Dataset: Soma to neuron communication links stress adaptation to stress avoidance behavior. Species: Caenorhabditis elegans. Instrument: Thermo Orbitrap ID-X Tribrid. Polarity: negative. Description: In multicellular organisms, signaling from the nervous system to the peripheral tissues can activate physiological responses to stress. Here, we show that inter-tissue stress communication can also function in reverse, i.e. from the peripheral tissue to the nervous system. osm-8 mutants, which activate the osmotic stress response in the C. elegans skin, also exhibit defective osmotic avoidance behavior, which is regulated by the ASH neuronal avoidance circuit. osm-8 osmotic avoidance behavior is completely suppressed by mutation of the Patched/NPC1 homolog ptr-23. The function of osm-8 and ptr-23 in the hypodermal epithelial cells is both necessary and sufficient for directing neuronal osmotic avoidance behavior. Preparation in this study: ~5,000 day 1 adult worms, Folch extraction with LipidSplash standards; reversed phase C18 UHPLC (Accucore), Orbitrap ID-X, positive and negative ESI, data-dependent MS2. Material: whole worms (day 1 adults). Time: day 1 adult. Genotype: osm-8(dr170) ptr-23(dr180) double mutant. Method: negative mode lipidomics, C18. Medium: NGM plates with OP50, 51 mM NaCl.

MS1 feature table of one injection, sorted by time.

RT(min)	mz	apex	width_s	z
14.34	649.5040	4.9e4	14	-
14.34	327.1082	4.4e4	18	-
14.37	685.5621	3.0e5	8	1
14.37	675.5327	2.2e5	8	1
14.37	774.5641	1.9e5	9	1
14.37	761.5927	1.6e5	8	-
14.37	828.5743	7.2e4	9	-
14.37	850.5559	6.3e4	6	-
14.39	894.6210	2.5e5	9	1
14.39	914.6086	8.6e4	9	1
14.39	795.6349	7.5e4	6	-
14.42	896.6366	2.2e5	9	1
14.42	764.5585	2.1e5	8	1
14.42	661.5042	1.9e5	15	1
14.42	940.6240	7.6e4	20	1
14.42	517.2285	4.7e4	41	-
14.44	493.4621	1.7e5	15	-
14.44	702.4943	1.5e5	9	-
14.44	862.5563	1.3e5	6	-
14.44	421.2437	5.8e4	218	-
14.44	411.2381	4.5e4	15	-
14.47	686.5117	2.1e5	9	-
14.47	313.0781	1.6e5	8	-
14.47	642.5672	1.2e5	8	-
14.47	806.5306	1.1e5	6	-
14.47	685.5039	1.1e5	9	-
14.47	798.5641	8.9e4	6	-
14.47	675.4750	6.9e4	6	-
14.47	261.1705	4.9e4	81	-
14.49	561.3275	6.3e4	52	-
14.49	573.3277	4.7e4	6	-
14.49	794.5306	4.6e4	8	-
14.49	491.2127	4.5e4	27	-
14.52	824.5408	3.7e5	9	1
14.52	754.5378	2.4e5	9	1
14.52	738.5432	2.2e5	12	1
14.52	475.2542	1.8e5	659	-
14.52	457.3164	5.4e4	23	-
14.52	543.3171	4.9e4	35	-
14.52	573.2910	4.6e4	26	-
